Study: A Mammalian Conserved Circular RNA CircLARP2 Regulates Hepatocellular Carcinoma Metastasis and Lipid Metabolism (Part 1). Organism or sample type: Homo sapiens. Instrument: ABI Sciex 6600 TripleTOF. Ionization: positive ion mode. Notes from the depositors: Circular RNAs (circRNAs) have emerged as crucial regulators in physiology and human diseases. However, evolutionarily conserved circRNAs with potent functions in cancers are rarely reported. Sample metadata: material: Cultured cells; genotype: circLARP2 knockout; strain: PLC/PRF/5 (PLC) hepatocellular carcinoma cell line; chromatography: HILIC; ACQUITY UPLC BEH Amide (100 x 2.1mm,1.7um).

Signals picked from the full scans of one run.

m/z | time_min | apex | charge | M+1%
759.6968 | 18.93 | 8.2e6 | 1 | 56
1496.4039 | 18.93 | 5.9e6 | 1 | 112
301.2884 | 18.93 | 4.9e6 | 1 | 24
1146.0904 | 18.93 | 1.8e6 | 1 | 98
799.7282 | 18.94 | 7.7e6 | 1 | 66
1531.4825 | 18.94 | 5.6e6 | 1 | 117
1032.9859 | 18.94 | 5.3e6 | 1 | 68
794.7733 | 18.94 | 4.1e6 | 1 | 56
1536.4369 | 18.94 | 2.2e6 | 1 | 117
1028.9933 | 18.94 | 1.6e6 | 1 | 70
703.6949 | 18.96 | 1.3e7 | 1 | 49
1099.0348 | 18.96 | 8.5e6 | 1 | 80
1002.9777 | 18.96 | 5.2e6 | 1 | 74
1505.4675 | 18.96 | 2.3e6 | 1 | 99
976.9617 | 18.98 | 1.6e7 | 1 | 69
565.5548 | 18.98 | 7.4e6 | 1 | 41
981.9167 | 18.98 | 5.8e6 | 1 | 60
1004.9913 | 18.98 | 4.5e6 | 1 | 59
959.9352 | 18.98 | 1.6e6 | 1 | 75
677.6793 | 18.99 | 2.5e7 | 1 | 49
1073.0190 | 18.99 | 2.2e7 | 1 | 77
950.9461 | 18.99 | 1.3e7 | 1 | 71
649.5908 | 18.99 | 1.2e7 | 1 | 53
1331.2486 | 18.99 | 1.1e7 | 1 | 107
1032.9665 | 18.99 | 9.1e6 | 1 | 71
733.6840 | 18.99 | 7.3e6 | 1 | 56
955.9013 | 18.99 | 5.5e6 | 1 | 66
1077.9756 | 18.99 | 2.6e6 | 1 | 71
1037.9224 | 18.99 | 1.9e6 | 1 | 83
933.9197 | 18.99 | 1.7e6 | 1 | 64
1047.0030 | 19.00 | 1.6e7 | 1 | 74
1051.9596 | 19.00 | 1.7e6 | 1 | 78
1020.9864 | 19.02 | 4.2e6 | 1 | 80
623.5753 | 19.04 | 4.9e6 | 1 | 49
1006.9504 | 19.04 | 3.3e6 | 1 | 79
813.7446 | 19.06 | 5.7e6 | 1 | 57
1087.0357 | 19.06 | 2.7e6 | 1 | 85
691.6955 | 19.06 | 2.0e6 | 1 | 54
808.7892 | 19.07 | 3.0e6 | 1 | 65
1061.0194 | 19.07 | 2.1e6 | 1 | 79
1573.5306 | 19.09 | 2.8e6 | 1 | 134
1547.5149 | 19.11 | 2.0e7 | 1 | 112
782.7737 | 19.11 | 6.9e6 | 1 | 62
1552.4687 | 19.11 | 6.1e6 | 1 | 116
787.7288 | 19.11 | 5.7e6 | 1 | 58
243.2104 | 19.11 | 2.5e6 | 1 | 21
1127.0664 | 19.11 | 2.1e6 | 1 | 90
810.8030 | 19.11 | 2.1e6 | 1 | 74
257.2260 | 19.11 | 1.9e6 | 1 | 18
731.7264 | 19.11 | 1.7e6 | 1 | 50
1530.4881 | 19.11 | 1.7e6 | 1 | 140
215.1792 | 19.11 | 1.6e6 | - | -
287.2728 | 19.11 | 1.6e6 | - | -
259.2417 | 19.11 | 1.6e6 | - | -
1101.0507 | 19.13 | 9.0e6 | 1 | 79
1004.9935 | 19.13 | 2.8e6 | 1 | 76
705.7108 | 19.14 | 6.0e6 | 1 | 52
978.9778 | 19.14 | 4.0e6 | 1 | 68
761.7157 | 19.14 | 2.3e6 | 1 | 56
1075.0349 | 19.16 | 8.8e6 | 1 | 75
1399.3116 | 19.16 | 7.9e6 | 1 | 115
1060.9984 | 19.16 | 3.2e6 | 1 | 82
1034.9838 | 19.18 | 2.9e6 | 1 | 79
1049.0186 | 19.18 | 2.8e6 | 1 | 80
735.7002 | 19.18 | 2.1e6 | 1 | 57
1129.0833 | 19.29 | 2.4e6 | 1 | 74
1103.0674 | 19.31 | 4.1e6 | 1 | 77
1467.3736 | 19.32 | 1.6e6 | 1 | 112
1101.0089 | 19.38 | 6.1e6 | 1 | 87
1105.9649 | 19.38 | 2.1e6 | 1 | 88
228.1047 | 20.51 | 1.7e6 | - | -
216.9225 | 21.15 | 1.7e6 | - | -
226.9511 | 21.21 | 7.9e6 | 1 | 4
430.9133 | 21.24 | 3.9e6 | 1 | 6
362.9258 | 21.24 | 2.4e6 | 1 | 6
566.8881 | 21.24 | 1.7e6 | - | -
498.9007 | 21.28 | 2.1e6 | 1 | 8
288.9215 | 21.42 | 2.4e6 | 1 | 5
379.0132 | 21.51 | 2.0e6 | 1 | 14
379.0130 | 21.71 | 6.6e6 | 1 | 16
573.8993 | 21.71 | 4.7e6 | 1 | 17
541.9460 | 21.71 | 2.5e6 | 1 | 17
465.8659 | 21.71 | 2.2e6 | - | -
495.9405 | 21.71 | 1.9e6 | 1 | 20
554.8690 | 21.71 | 1.8e6 | 1 | 19
550.8741 | 21.71 | 1.6e6 | 1 | 28
261.0654 | 21.71 | 1.5e6 | - | -
644.8211 | 21.71 | 1.5e6 | 1 | 22
760.5838 | 21.74 | 1.7e6 | 1 | 45
